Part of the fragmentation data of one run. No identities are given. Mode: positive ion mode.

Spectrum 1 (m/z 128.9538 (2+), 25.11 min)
strong (>30%): 128.954
medium (5-30%): 62.983
weak (<5%): 58.934 64.415 70.613 70.693 73.446 73.550 77.941 96.222

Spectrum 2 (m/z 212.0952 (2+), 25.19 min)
strong (>30%): 212.095
weak (<5%): 58.066 59.050 72.082 88.076 90.092 123.011 168.069

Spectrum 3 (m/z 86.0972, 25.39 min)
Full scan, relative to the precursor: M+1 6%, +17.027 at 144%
strong (>30%): 86.097
medium (5-30%): 69.071

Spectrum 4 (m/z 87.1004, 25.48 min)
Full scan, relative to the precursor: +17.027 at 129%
strong (>30%): 87.100
medium (5-30%): 70.074
weak (<5%): 54.893 64.898

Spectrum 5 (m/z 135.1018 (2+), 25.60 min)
strong (>30%): 73.066
medium (5-30%): 59.050 73.085 79.741 80.103 89.060 94.494 107.887 132.685 154.775

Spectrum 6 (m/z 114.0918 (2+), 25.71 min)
strong (>30%): 114.092
medium (5-30%): 69.071 79.055
weak (<5%): 73.397 77.942 86.362 96.081 96.223 97.065 132.746

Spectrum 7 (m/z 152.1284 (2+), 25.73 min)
strong (>30%): 59.050
medium (5-30%): 73.066 89.061 117.091 135.102

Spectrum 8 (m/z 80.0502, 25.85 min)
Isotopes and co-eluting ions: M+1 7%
strong (>30%): 80.050
weak (<5%): 53.039

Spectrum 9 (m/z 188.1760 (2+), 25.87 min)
strong (>30%): 72.082 100.076 171.149 188.176
medium (5-30%): 117.103

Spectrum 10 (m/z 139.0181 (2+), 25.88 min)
strong (>30%): 56.966 77.944 79.343 86.361 86.929 107.876 121.783 131.946 153.906
medium (5-30%): 76.089

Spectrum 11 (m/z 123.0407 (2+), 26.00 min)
strong (>30%): 100.025
medium (5-30%): 70.529 76.637 80.011 80.035 80.050 82.015 100.715 118.035 132.791

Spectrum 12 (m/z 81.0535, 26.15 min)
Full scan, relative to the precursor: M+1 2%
strong (>30%): 81.054
weak (<5%): 54.043

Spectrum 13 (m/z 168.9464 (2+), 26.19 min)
strong (>30%): 128.954
medium (5-30%): 152.071

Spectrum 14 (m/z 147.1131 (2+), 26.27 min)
strong (>30%): 86.097
medium (5-30%): 58.935 69.071 147.113
weak (<5%): 54.127 70.218 74.025 84.081 96.222 107.880

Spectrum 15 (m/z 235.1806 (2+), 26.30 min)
strong (>30%): 86.097 235.181
medium (5-30%): 58.066

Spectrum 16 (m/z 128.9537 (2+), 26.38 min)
strong (>30%): 128.954
medium (5-30%): 62.983
weak (<5%): 61.975 80.007 83.602 86.366 100.811 107.880 121.789 132.900

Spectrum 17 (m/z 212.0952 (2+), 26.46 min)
strong (>30%): 212.095
medium (5-30%): 58.066
weak (<5%): 59.050 70.066 72.082 88.076 90.092 123.011 168.069

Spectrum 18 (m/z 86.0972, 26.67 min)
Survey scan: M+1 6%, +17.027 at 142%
strong (>30%): 86.097
medium (5-30%): 69.071

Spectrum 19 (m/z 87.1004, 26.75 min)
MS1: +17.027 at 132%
strong (>30%): 87.100
medium (5-30%): 70.074
weak (<5%): 70.273 70.377 70.390 73.282 76.434 77.948 83.431

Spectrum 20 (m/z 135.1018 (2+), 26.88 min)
strong (>30%): 73.066
medium (5-30%): 59.050 64.417 67.592 79.830 79.854 79.883 79.920 79.987 96.228

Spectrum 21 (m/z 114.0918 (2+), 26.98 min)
strong (>30%): 114.092
medium (5-30%): 69.071 79.055 96.082
weak (<5%): 64.421 68.050 70.704 87.545 97.065 107.891

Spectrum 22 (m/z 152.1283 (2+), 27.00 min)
strong (>30%): 59.050
medium (5-30%): 73.066 89.060 117.091 135.102

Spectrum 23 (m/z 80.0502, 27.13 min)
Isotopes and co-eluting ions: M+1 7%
strong (>30%): 80.050
weak (<5%): 53.040

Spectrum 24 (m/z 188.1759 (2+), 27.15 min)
strong (>30%): 72.082 100.076 171.149 188.176
medium (5-30%): 117.103

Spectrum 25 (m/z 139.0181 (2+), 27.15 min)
strong (>30%): 56.966
medium (5-30%): 77.946 78.771 82.425 86.369 107.886 115.359 115.414 115.425 132.614

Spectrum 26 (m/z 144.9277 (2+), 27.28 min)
strong (>30%): 62.930 121.967 144.928
medium (5-30%): 75.889 77.950 79.462 82.897 86.097 86.768 128.107

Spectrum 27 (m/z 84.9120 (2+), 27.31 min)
strong (>30%): 84.912
weak (<5%): 85.085 86.365

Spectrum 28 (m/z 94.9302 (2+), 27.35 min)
strong (>30%): 94.930
weak (<5%): 72.753 75.882 79.217 82.776 86.366 86.572 86.581 107.888 110.213

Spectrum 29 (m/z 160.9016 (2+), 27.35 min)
strong (>30%): 160.902
weak (<5%): 58.937 72.979 73.078 76.221 77.944 121.785 132.313 132.335 154.356

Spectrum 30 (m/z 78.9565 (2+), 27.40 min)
strong (>30%): 78.956
medium (5-30%): 50.516 54.947 63.999 64.831 70.231 70.249 73.185 73.247 86.365

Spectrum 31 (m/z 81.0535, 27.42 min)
strong (>30%): 81.054
weak (<5%): 54.043

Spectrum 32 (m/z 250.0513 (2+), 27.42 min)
strong (>30%): 160.967 250.051
weak (<5%): 73.014 73.018 76.157 79.503 83.074 86.898 132.361 212.435

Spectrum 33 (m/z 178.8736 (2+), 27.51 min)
strong (>30%): 178.874
weak (<5%): 72.840 75.966 75.972 79.312 86.569 86.679 95.132 107.881 107.888

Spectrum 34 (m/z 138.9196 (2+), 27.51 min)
strong (>30%): 56.966 72.989 77.942 79.472 79.590 91.090 94.931 154.465
medium (5-30%): 64.415 107.880

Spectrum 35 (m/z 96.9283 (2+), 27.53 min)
strong (>30%): 96.928
weak (<5%): 67.699 70.698 73.458 73.463 76.622 79.911 86.363 87.427 91.541

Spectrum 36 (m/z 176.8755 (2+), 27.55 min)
strong (>30%): 176.876

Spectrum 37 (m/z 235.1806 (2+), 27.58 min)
strong (>30%): 86.097 235.181
medium (5-30%): 58.066

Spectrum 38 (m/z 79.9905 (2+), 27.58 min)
strong (>30%): 53.039

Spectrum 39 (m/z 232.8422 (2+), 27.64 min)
strong (>30%): 176.876

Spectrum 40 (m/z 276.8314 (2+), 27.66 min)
strong (>30%): 176.876

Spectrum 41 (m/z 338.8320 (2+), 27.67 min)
strong (>30%): 176.875
medium (5-30%): 210.941 232.842
weak (<5%): 94.930

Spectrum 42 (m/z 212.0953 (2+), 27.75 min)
strong (>30%): 212.095
medium (5-30%): 58.066
weak (<5%): 59.050 72.082 73.527 80.062 88.076 90.092 123.012 168.070

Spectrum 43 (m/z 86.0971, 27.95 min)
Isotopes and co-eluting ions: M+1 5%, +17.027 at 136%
strong (>30%): 86.097
medium (5-30%): 69.071

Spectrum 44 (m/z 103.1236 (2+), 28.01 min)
strong (>30%): 86.097
medium (5-30%): 69.071

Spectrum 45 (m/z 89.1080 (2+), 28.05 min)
strong (>30%): 72.082
medium (5-30%): 72.045

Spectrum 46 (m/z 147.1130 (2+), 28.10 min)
strong (>30%): 86.097
medium (5-30%): 70.702 73.361 76.455 79.852 86.371 107.889 121.799 147.113
weak (<5%): 155.014

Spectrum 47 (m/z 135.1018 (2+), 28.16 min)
strong (>30%): 73.066 86.370
medium (5-30%): 59.050 70.332 76.501 79.767 79.784 83.349 107.888 154.980

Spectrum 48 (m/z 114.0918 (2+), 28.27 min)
strong (>30%): 114.092
medium (5-30%): 69.071 79.055
weak (<5%): 69.067 77.949 96.081 96.231 97.066 107.886 121.795

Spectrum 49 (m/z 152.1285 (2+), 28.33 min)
strong (>30%): 59.050
medium (5-30%): 73.066 89.061 117.092 135.102

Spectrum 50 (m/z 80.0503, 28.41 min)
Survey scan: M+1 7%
strong (>30%): 80.050
weak (<5%): 53.040

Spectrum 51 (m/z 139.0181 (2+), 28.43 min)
strong (>30%): 56.966
medium (5-30%): 70.695 76.476 79.835 79.884 83.474 88.972 121.779 155.003 155.018

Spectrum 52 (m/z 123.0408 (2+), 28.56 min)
strong (>30%): 80.050 100.025 118.036
medium (5-30%): 70.347 73.304 73.308 76.451 76.456 77.951 82.015

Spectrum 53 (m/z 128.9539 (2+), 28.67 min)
strong (>30%): 128.954
medium (5-30%): 62.983
weak (<5%): 58.943 73.323 73.346 76.499 79.850 83.437 96.238 100.764

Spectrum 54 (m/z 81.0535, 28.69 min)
strong (>30%): 81.054
weak (<5%): 54.043

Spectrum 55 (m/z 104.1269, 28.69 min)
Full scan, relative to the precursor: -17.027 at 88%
strong (>30%): 87.100
medium (5-30%): 70.074
weak (<5%): 77.947 86.097

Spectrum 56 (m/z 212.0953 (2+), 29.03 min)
strong (>30%): 212.095
medium (5-30%): 58.066
weak (<5%): 59.050 70.066 72.082 88.076 90.092 123.011 168.069

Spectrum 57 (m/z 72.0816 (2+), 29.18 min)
strong (>30%): 72.082
weak (<5%): 54.129 55.055 64.859 64.871 67.481 70.256 70.260 70.348 86.366

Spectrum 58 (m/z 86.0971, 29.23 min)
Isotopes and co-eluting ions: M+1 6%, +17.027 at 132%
strong (>30%): 86.097
medium (5-30%): 69.071

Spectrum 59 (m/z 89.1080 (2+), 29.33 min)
strong (>30%): 72.082

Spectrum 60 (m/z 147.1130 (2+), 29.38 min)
strong (>30%): 86.097
medium (5-30%): 69.071 86.370 87.004 107.884 147.114
weak (<5%): 73.030 77.947 79.654 79.774

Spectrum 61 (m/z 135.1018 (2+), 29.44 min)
strong (>30%): 59.050 73.066
medium (5-30%): 64.423 73.493 76.295 77.954 87.464 87.480 107.893 154.953

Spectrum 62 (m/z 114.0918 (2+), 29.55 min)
strong (>30%): 114.092
medium (5-30%): 79.055 96.081
weak (<5%): 69.071 70.462 73.353 73.427 79.899 79.970 97.065

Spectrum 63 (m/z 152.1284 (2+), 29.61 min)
strong (>30%): 59.050
medium (5-30%): 73.066 89.061 117.091 135.102
weak (<5%): 107.878 121.785

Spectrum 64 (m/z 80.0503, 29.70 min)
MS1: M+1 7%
strong (>30%): 80.050
weak (<5%): 53.040

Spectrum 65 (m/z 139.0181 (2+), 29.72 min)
strong (>30%): 56.966
medium (5-30%): 54.128 73.440 76.597 76.622 77.944 79.972 83.565 86.365 107.881

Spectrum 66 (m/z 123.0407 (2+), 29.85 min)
strong (>30%): 100.025
medium (5-30%): 70.698 76.664 77.945 82.014 86.365 87.465 95.999 107.883 118.035

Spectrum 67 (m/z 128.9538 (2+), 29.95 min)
strong (>30%): 128.954
medium (5-30%): 62.983
weak (<5%): 73.440 76.570 76.646 77.941 83.526 86.361 96.223 138.561

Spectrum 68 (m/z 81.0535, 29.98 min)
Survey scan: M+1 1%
strong (>30%): 81.054
weak (<5%): 54.043

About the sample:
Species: Homo sapiens
Acquired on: Thermo Q Exactive HF hybrid Orbitrap
Sample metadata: clinical group: not peanut allergic (tolerant); material: feces; allergic infant: Tolerant 8 yrs; chromatography: HILIC; SeQuant ZIC-pHILIC (150 x 2.1 mm,5um)
Title: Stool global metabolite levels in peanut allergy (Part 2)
